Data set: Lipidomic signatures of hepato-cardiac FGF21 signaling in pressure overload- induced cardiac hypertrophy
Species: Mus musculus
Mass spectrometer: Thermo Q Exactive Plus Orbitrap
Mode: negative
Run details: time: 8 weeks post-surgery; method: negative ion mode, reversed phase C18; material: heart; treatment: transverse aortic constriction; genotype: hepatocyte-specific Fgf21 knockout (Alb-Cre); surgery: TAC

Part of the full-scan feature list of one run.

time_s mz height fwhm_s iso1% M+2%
1129 299.1492 1.1e5 63 - -
1129 367.2320 7.9e4 79 - -
1129 718.5755 7.1e4 54 - -
1129 605.0638 6.3e4 19 - -
1129 239.0140 6.3e4 4 - -
1129 321.2111 6.0e4 20 - -
1130 293.1798 3.0e5 87 - -
1130 309.1748 2.9e5 45 - -
1130 279.1639 2.9e5 79 - -
1130 326.1843 1.4e5 65 - -
1130 381.2324 1.1e5 33 - -
1130 1027.8676 7.5e4 18 - -
1130 230.9882 7.2e4 5 - -
1130 569.0249 5.8e4 20 - -
1131 581.5271 9.9e4 15 - -
1131 214.0980 7.9e4 48 - -
1131 183.0085 7.4e4 28 - -
1131 203.0819 6.5e4 17 - -
1132 729.6165 3.0e5 24 54 -
1132 337.2065 1.7e5 46 - -
1132 266.1516 1.4e5 40 - -
1132 1044.8580 9.1e4 62 - -
1132 573.0572 5.8e4 20 - -
1132 207.0115 2.4e5 56 - -
1132 609.5584 9.6e4 19 52 -
1132 181.0530 9.3e4 74 - -
1132 242.1761 6.9e4 11 - -
1132 1011.7824 6.7e4 32 - -
1132 726.6466 6.7e4 27 - -
1132 267.0065 6.1e4 6 - -
1132 709.6478 6.0e4 13 - -
1132 451.0027 5.8e4 6 - -
1132 607.0600 5.8e4 20 - -
1133 353.2162 1.1e5 55 - -
1134 1028.8700 7.2e4 20 - -
1134 541.0511 7.1e4 11 - -
1135 735.5829 6.1e4 48 - -
1136 204.1235 6.2e4 18 - -
1136 212.1035 1.3e5 62 - -
1136 413.0264 1.2e5 8 - -
1136 262.9953 7.0e4 43 - -
1136 491.0541 6.9e4 30 - -
1136 539.0352 6.2e4 25 - -
1136 595.0229 5.8e4 29 - -
1137 243.0774 2.5e5 117 - -
1137 399.0107 1.0e5 17 - -
1137 159.0845 1.0e5 55 - -
1137 559.0416 8.3e4 35 - -
1137 527.0350 8.1e4 23 - -
1137 513.0191 7.7e4 15 - -
1137 164.9958 7.7e4 13 - -
1137 169.0072 7.6e4 12 - -
1137 491.0178 7.1e4 6 - -
1137 425.0263 6.9e4 5 - -
1137 459.0481 6.6e4 6 - -
1137 523.0235 6.5e4 10 - -
1137 601.0520 5.9e4 13 - -
1138 176.8585 1.4e5 3 - -
1138 381.0201 1.4e5 6 - -
1138 445.0324 8.9e4 11 - -
1138 334.9982 8.5e4 6 - -
1138 154.9914 8.2e4 18 - -
1138 152.9957 7.2e4 75 - -
1138 174.9978 6.5e4 9 - -
1138 525.0194 5.9e4 16 - -
1138 473.0267 5.8e4 7 - -
1139 285.0008 1.5e5 5 - -
1139 349.0138 1.4e5 8 - -
1139 286.1414 1.3e5 8 - -
1139 363.0296 1.2e5 6 - -
1139 259.0012 1.2e5 25 - -
1139 367.0045 1.1e5 8 - -
1139 209.0037 9.9e4 11 - -
1139 431.0167 9.4e4 15 - -
1139 463.0230 9.2e4 11 - -
1139 195.0067 8.3e4 11 - -
1139 449.0072 7.6e4 11 - -
1139 245.0044 7.3e4 33 - -
1139 210.1242 7.3e4 26 - -
1139 224.9984 7.2e4 20 - -
1139 507.0285 6.9e4 13 - -
1139 393.0205 5.9e4 6 - -
1139 313.0323 5.8e4 8 - -
1139 180.9908 5.7e4 33 - -
1139 184.0970 2.9e5 8 - -
1139 174.0762 2.6e5 7 - -
1139 197.8514 2.3e5 3 - -
1139 267.0102 1.9e5 4 - -
1139 317.0071 1.8e5 6 - -
1139 188.9808 1.7e5 2 - -
1139 258.1098 1.7e5 6 - -
1139 252.9942 1.5e5 3 - -
1139 265.1198 1.5e5 9 - -
1139 235.0033 1.5e5 4 - -
1139 241.1193 1.4e5 8 - -
1139 299.0164 1.4e5 6 - -
1139 272.1257 1.3e5 6 - -
1139 200.1033 1.3e5 12 - -
1139 220.9874 1.2e5 3 - -
1139 241.0104 1.2e5 31 - -
1139 273.0170 1.2e5 23 - -
1139 337.0301 1.1e5 11 - -
1139 201.0874 1.1e5 11 - -
1139 331.0233 1.1e5 6 - -
1139 229.1191 1.0e5 16 - -
1139 176.9972 1.0e5 9 - -
1139 495.0291 1.0e5 9 - -
1139 249.0193 9.9e4 4 - -
1139 233.0040 9.7e4 251 - -
1139 194.9880 9.7e4 12 - -
1139 215.1032 9.6e4 7 - -
1139 172.0605 9.1e4 10 - -
1139 257.0053 9.0e4 80 - -
1139 227.1034 9.0e4 11 - -
1139 239.0146 9.0e4 12 - -
1139 212.9975 8.9e4 13 - -
1139 226.1194 8.6e4 10 - -
1139 509.0445 8.6e4 26 - -
1139 230.9884 8.5e4 9 - -
1139 395.0354 8.4e4 21 - -
1139 223.0196 8.0e4 10 - -
1139 207.0044 7.9e4 242 - -
1139 481.0132 7.8e4 66 - -
1139 281.0258 7.4e4 6 - -
1139 216.0873 7.4e4 10 - -
1139 171.0065 7.0e4 14 - -
1139 411.0106 6.9e4 10 - -
1139 153.0658 6.9e4 12 - -
1139 230.1031 6.6e4 34 - -
1139 302.9915 6.4e4 3 - -
1139 284.9974 6.2e4 14 - -
1139 202.1078 6.1e4 8 - -
1139 283.1305 6.1e4 7 - -
1139 505.0333 6.1e4 6 - -
1139 214.1192 6.0e4 8 - -
1139 303.0276 5.9e4 10 - -
1139 409.0512 5.8e4 8 - -
1139 335.0142 5.8e4 23 - -
1139 228.1351 5.8e4 12 - -
1139 255.0262 5.7e4 10 - -
1140 170.8322 2.7e5 3 - -
1140 168.8352 1.9e5 2 - -
1140 190.0865 1.8e5 9 - -
1140 167.8765 1.8e5 4 - -
1140 158.9107 1.8e5 4 - -
1140 160.9104 1.7e5 4 - -
1140 206.9721 1.7e5 7 - -
1140 172.8293 1.6e5 3 - -
1140 225.1241 1.2e5 12 - -
1140 221.0243 1.2e5 6 - -
1140 223.1084 1.1e5 9 - -
1140 295.1781 9.6e4 6 - -
1140 249.9783 7.8e4 4 - -
1140 233.1294 7.6e4 15 - -
1140 183.1130 7.1e4 12 - -
1140 165.0659 7.0e4 24 - -
1140 341.1097 6.9e4 4 - -
1140 294.1831 6.7e4 5 - -
1140 207.0079 6.6e4 11 - -
1140 173.0445 6.4e4 12 - -
1140 427.0215 6.1e4 74 - -
1141 281.1624 1.8e5 7 - -
1141 188.0920 1.4e5 9 - -
1141 207.1133 9.1e4 11 - -
1141 238.1196 8.7e4 10 - -
1141 242.1146 8.2e4 10 - -
1141 296.1257 6.2e4 11 - -
1141 239.1149 5.7e4 5 - -
1141 859.5891 2.3e5 6 66 -
1141 199.1081 1.8e5 6 - -
1141 227.1398 1.7e5 7 - -
1141 213.1239 1.5e5 7 - -
1141 267.1355 1.4e5 7 - -
1141 206.1292 1.3e5 8 - -
1141 280.1671 1.1e5 7 - -
1141 255.1353 9.5e4 9 - -
1141 237.1243 8.8e4 10 - -
1141 234.1246 8.5e4 8 - -
1141 224.1037 8.3e4 8 - -
1141 185.0923 8.3e4 8 - -
1141 395.2459 7.8e4 6 - -
1141 220.1087 7.1e4 43 - -
1141 240.1353 6.9e4 10 - -
1141 230.1143 6.9e4 7 - -
1141 253.1560 6.8e4 5 - -
1141 166.0499 6.6e4 50 - -
1141 193.0974 6.4e4 33 - -
1141 205.0976 6.3e4 37 - -
1141 201.1238 6.0e4 6 - -
1141 306.1830 5.9e4 6 - -
1141 221.0927 5.7e4 43 - -
1141 251.1039 5.7e4 8 - -
1142 247.1089 1.7e5 14 - -
1142 209.0925 1.5e5 11 - -
1142 235.1086 1.4e5 27 - -
1142 251.1402 1.2e5 10 - -
1142 182.0926 9.8e4 8 - -
1142 211.1083 9.0e4 9 - -
1142 197.0924 7.9e4 6 - -
1142 239.1400 7.4e4 6 - -
